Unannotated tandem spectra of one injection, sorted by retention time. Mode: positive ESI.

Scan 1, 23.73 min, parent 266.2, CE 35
strong (>30%): 202.1 238.0
medium (5-30%): 166.1 167.1 174.0 248.4 249.1 250.1 251.0
weak (<5%): 136.3 138.2 171.1 175.5 220.1 221.1 223.0 224.1 225.1

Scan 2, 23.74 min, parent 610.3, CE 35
strong (>30%): 397.3 448.2
medium (5-30%): 195.1 236.2 365.3 368.2 398.3 436.2 449.2 577.3 578.3
weak (<5%): 174.2 224.2 366.3 380.2 434.2 435.6 592.4

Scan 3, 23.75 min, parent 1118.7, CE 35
strong (>30%): 327.3 638.3 894.1 1100.6 1107.2
medium (5-30%): 536.4 1006.5

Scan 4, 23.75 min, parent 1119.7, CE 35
strong (>30%): 365.0 722.5 795.3 1036.5 1061.3
medium (5-30%): 454.2 534.5 620.3 657.1 904.2 909.7

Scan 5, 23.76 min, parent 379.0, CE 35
strong (>30%): 309.9 310.9

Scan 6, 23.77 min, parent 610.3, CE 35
strong (>30%): 397.3 448.2
medium (5-30%): 195.1 236.2 365.2 368.2 398.3 436.1 449.2 577.3 578.3
weak (<5%): 174.2 224.1 366.2 369.2 434.2 437.2 592.3

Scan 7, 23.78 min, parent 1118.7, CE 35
strong (>30%): 667.3 930.4 1090.6
medium (5-30%): 756.2 962.5

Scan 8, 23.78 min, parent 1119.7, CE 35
strong (>30%): 814.3 1090.9
medium (5-30%): 766.3 873.3 935.3 1007.7 1069.3

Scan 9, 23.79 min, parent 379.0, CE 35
strong (>30%): 311.0
medium (5-30%): 310.0

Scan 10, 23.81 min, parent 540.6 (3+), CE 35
strong (>30%): 228.2 299.4 401.3 412.1 493.9 523.1 719.4 736.4
medium (5-30%): 261.3 274.2 313.3 327.1 366.3 388.3 442.4 461.6 497.3 809.2

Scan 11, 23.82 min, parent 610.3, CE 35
strong (>30%): 397.2 398.3 448.2
medium (5-30%): 195.2 236.2 365.2 366.2 368.2 436.1 449.2 577.3 578.4
weak (<5%): 224.1 369.3 434.2 437.3 591.2 592.3

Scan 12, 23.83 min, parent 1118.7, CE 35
strong (>30%): 353.6 874.4 1064.3 1086.7

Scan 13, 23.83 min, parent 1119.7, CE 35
strong (>30%): 639.0 694.2 1065.7 1073.2
medium (5-30%): 1075.5 1083.1 1091.7

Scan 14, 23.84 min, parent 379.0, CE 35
strong (>30%): 310.9
medium (5-30%): 309.9

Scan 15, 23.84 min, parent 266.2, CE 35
strong (>30%): 202.1 238.0
medium (5-30%): 166.0 167.1 174.2 203.1 249.1 250.1 251.1
weak (<5%): 120.1 138.0 194.1 221.3 222.5 225.1 231.2 248.4 262.9

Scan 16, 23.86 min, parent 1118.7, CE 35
strong (>30%): 775.8 777.5 909.6 946.2 956.6 1091.4
medium (5-30%): 391.3

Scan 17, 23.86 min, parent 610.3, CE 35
strong (>30%): 397.3 398.4 448.2 449.2
medium (5-30%): 195.1 236.2 365.2 366.2 368.2 436.1 577.3 578.3
weak (<5%): 174.2 348.3 369.3 434.3 437.2 592.2

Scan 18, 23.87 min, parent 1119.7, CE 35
strong (>30%): 957.5 985.2 1088.8 1092.9
medium (5-30%): 526.2 781.6 826.1 956.7 962.8 1043.0 1060.7

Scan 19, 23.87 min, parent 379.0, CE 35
strong (>30%): 310.0 311.0

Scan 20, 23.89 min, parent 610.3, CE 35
strong (>30%): 397.3 448.2 449.2
medium (5-30%): 195.1 236.3 365.2 366.3 368.2 398.3 436.2 577.3 578.3
weak (<5%): 174.2 196.2 369.3 434.2 437.3 592.3

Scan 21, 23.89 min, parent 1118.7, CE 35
strong (>30%): 1101.2
medium (5-30%): 833.3 938.3 1086.4

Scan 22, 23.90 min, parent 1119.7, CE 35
strong (>30%): 791.0 944.2
medium (5-30%): 399.4 682.2 816.5 962.6 1088.7

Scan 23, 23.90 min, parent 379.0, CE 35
strong (>30%): 310.0 311.0

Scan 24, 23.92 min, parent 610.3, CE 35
strong (>30%): 397.2 448.2
medium (5-30%): 195.1 236.2 365.2 368.2 398.3 436.1 449.3 577.2 578.3
weak (<5%): 174.2 224.3 366.3 369.3 434.2 437.2 592.3

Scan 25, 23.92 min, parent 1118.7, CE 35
strong (>30%): 393.2 763.3 858.8 925.5 1053.6 1099.9
medium (5-30%): 833.8 845.8

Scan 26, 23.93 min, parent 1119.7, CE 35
strong (>30%): 609.3 938.8 1075.4 1083.1 1091.8
medium (5-30%): 810.9 859.3 962.6

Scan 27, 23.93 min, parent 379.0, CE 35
strong (>30%): 309.9 310.9

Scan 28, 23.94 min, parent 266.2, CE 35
strong (>30%): 202.0 238.0 251.1
medium (5-30%): 138.0 166.1 167.1 174.0 203.1 223.0 248.4 249.3 250.4
weak (<5%): 175.1 220.5 222.0 225.0 230.3 239.2

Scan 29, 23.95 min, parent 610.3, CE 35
strong (>30%): 397.2 448.2
medium (5-30%): 195.2 236.2 365.2 366.2 368.2 398.3 436.2 449.2 577.4 578.3
weak (<5%): 174.1 224.2 369.3 434.2 437.1 592.3

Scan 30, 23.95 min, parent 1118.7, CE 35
strong (>30%): 893.5 1077.7 1081.2
medium (5-30%): 813.6 1085.3

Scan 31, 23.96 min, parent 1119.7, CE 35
strong (>30%): 559.5 578.2 957.4 1029.2 1079.3 1091.3 1101.3
medium (5-30%): 479.4 837.1

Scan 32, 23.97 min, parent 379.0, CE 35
strong (>30%): 310.0 311.0

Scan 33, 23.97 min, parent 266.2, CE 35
strong (>30%): 202.1 237.9
medium (5-30%): 166.1 174.1 220.0 249.2 250.2 251.1
weak (<5%): 138.1 167.2 221.2 222.4 224.0 224.9 230.1 234.6 248.0 252.2

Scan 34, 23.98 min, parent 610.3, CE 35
strong (>30%): 397.3 398.3 448.2 449.2
medium (5-30%): 195.1 236.2 365.3 366.2 368.1 436.2 577.3 578.4
weak (<5%): 174.1 224.2 336.2 369.3 437.2 592.4

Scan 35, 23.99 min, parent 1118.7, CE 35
strong (>30%): 896.5 1074.6 1075.4

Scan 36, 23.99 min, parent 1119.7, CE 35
strong (>30%): 646.4 719.5 980.8 1101.0
medium (5-30%): 714.3 953.6 957.7

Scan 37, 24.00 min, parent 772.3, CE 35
strong (>30%): 369.1 530.9
medium (5-30%): 351.1 548.1
weak (<5%): 278.3 448.4 515.2 553.7 571.3 591.3 599.4 610.3 659.6 667.9 673.2 674.6 709.3 753.3

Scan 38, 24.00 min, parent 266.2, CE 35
strong (>30%): 202.1 238.0
medium (5-30%): 166.0 167.1 174.0 223.0 249.0 250.2 251.1
weak (<5%): 136.3 176.1 188.3 195.3 203.1 220.9 221.9 224.2 239.2

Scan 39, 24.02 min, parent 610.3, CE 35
strong (>30%): 397.3 448.2
medium (5-30%): 195.1 236.1 365.3 368.2 398.4 436.1 449.2 577.3 578.3
weak (<5%): 174.2 337.3 366.3 369.2 434.3 437.2 592.2

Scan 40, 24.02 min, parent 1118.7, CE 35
strong (>30%): 394.0 499.2 827.0 884.0 1028.3 1100.3
medium (5-30%): 401.4 681.2 855.1

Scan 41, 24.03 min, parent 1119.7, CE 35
strong (>30%): 987.9 989.1 1066.3 1083.9 1091.6
medium (5-30%): 573.3 749.3 952.9 957.0 1033.2

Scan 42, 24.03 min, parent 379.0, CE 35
strong (>30%): 310.0 311.0

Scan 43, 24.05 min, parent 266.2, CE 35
strong (>30%): 202.1 238.0 248.9
medium (5-30%): 166.0 174.1 223.1 250.1 251.0
weak (<5%): 138.1 167.1 195.1 203.3 221.0 224.3 225.1 230.2 239.0 257.5

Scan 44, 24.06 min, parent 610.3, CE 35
strong (>30%): 397.2 448.2
medium (5-30%): 195.1 236.1 365.2 368.2 398.3 436.1 449.2 577.3 578.4
weak (<5%): 174.1 336.3 366.2 369.3 434.3 437.1 592.3

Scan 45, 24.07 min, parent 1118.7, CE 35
strong (>30%): 500.2 777.7 943.9 1018.0 1100.3
medium (5-30%): 664.3 688.4 1059.0

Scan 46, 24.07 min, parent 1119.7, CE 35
strong (>30%): 957.2 1003.1 1072.7 1075.0 1087.8
medium (5-30%): 953.2 996.5 1084.2 1101.6

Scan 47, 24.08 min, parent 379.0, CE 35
strong (>30%): 310.0 311.0

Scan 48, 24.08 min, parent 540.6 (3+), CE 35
strong (>30%): 476.6 511.0 522.4 718.9 736.4
medium (5-30%): 227.5 291.3 380.2 413.4 457.1 469.2 483.7 485.5 487.1 497.6 520.3 626.2 992.5

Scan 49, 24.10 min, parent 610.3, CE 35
strong (>30%): 397.2 398.2 448.2 449.2
medium (5-30%): 195.1 236.1 365.2 366.3 368.2 436.1 577.3 578.4
weak (<5%): 174.2 224.2 369.2 437.2 591.2 592.3

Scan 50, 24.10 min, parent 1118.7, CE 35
strong (>30%): 358.1 699.5 833.0 955.3 1091.0 1100.4
medium (5-30%): 838.8

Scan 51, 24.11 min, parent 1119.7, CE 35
strong (>30%): 948.5 1087.8 1100.7
medium (5-30%): 600.5 602.4 1008.8 1091.8

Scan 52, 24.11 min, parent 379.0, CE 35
strong (>30%): 310.0 311.0

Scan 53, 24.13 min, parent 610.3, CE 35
strong (>30%): 397.2 448.2
medium (5-30%): 195.1 236.2 365.3 368.2 398.3 436.2 449.2 577.3 578.3
weak (<5%): 174.3 224.2 366.3 369.3 434.3 437.2 592.3

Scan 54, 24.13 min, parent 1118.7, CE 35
strong (>30%): 392.3 534.3 902.7 908.5
medium (5-30%): 833.9

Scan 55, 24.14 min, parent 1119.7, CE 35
strong (>30%): 954.4 990.6 1062.3
medium (5-30%): 665.5 895.3 927.5 1093.6

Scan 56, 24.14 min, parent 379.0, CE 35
strong (>30%): 310.0 311.0

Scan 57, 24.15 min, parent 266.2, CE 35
strong (>30%): 202.0 237.9
medium (5-30%): 166.1 167.0 174.1 250.1 251.0
weak (<5%): 138.1 175.1 197.1 202.9 220.3 223.0 223.8 225.0 239.0 248.0 249.2

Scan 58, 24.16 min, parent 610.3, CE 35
strong (>30%): 397.3 398.3 448.2 449.2
medium (5-30%): 195.2 236.3 365.2 366.2 368.1 436.1 577.3 578.4
weak (<5%): 174.2 369.3 413.3 434.2 437.2 592.3

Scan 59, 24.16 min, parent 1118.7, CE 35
strong (>30%): 356.5 787.1 888.5 985.9 1086.5
medium (5-30%): 373.4 487.6 561.5 633.2 643.2 1024.8 1046.2 1100.0

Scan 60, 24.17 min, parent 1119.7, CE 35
strong (>30%): 609.4 866.4 895.5 963.9 1035.0 1059.3 1087.9
medium (5-30%): 665.2 1091.7

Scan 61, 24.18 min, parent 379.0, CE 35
strong (>30%): 310.0 311.0

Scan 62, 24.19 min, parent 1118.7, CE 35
strong (>30%): 359.4 485.7 666.6 849.5 971.3 1068.5 1100.2
medium (5-30%): 1000.8 1100.8

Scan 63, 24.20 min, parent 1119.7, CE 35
strong (>30%): 799.7 882.3 957.2 1041.7 1099.4
medium (5-30%): 622.4 764.8 850.5 1101.4

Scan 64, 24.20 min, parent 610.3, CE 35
strong (>30%): 397.3 448.2
medium (5-30%): 195.1 236.2 365.2 366.2 368.2 398.3 436.1 449.2 577.3 578.3
weak (<5%): 174.2 369.3 434.3 437.2 591.2 592.2

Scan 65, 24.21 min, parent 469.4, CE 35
strong (>30%): 387.3 450.7 451.3 459.8
medium (5-30%): 168.2 189.2 273.2 287.1 288.4 382.2 396.2 408.8 413.0 418.7 425.1 434.1 437.6 444.3

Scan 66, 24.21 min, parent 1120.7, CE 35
strong (>30%): 426.6 767.1 790.0 863.3 878.0 879.3 890.0 922.5 948.9 964.4 990.2 1010.4 1022.7 1070.2 1093.5
medium (5-30%): 607.2 928.0 1008.0

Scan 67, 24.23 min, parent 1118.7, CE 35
strong (>30%): 526.5 619.3 667.3 730.2 791.3 848.0 1020.6
medium (5-30%): 355.3 548.2 743.1 1013.6

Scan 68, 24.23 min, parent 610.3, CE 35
strong (>30%): 397.3 448.2
medium (5-30%): 195.1 236.2 365.3 368.2 398.3 436.2 449.2 577.3 578.4
weak (<5%): 192.2 224.2 336.1 366.2 369.3 434.3 592.2

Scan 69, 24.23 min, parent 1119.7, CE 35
strong (>30%): 607.3 682.1 777.1 791.1 812.2 839.5 849.3 1075.4
medium (5-30%): 774.1 1065.1

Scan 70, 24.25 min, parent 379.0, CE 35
strong (>30%): 310.0 311.0

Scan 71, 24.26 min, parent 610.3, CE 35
strong (>30%): 397.2 448.2
medium (5-30%): 195.1 236.2 365.2 368.2 398.3 436.2 449.2 577.3 578.4
weak (<5%): 174.3 366.3 369.3 435.6 437.3 591.2 592.2

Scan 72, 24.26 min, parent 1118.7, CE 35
strong (>30%): 666.4 910.4 960.2 1023.3 1058.3
medium (5-30%): 606.1 654.4 956.2

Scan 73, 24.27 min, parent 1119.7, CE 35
strong (>30%): 525.5 666.6 829.7 853.1 876.0 895.4 951.0 1008.8 1085.6 1091.8
medium (5-30%): 730.5 897.2

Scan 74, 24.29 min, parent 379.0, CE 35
strong (>30%): 310.0 311.0
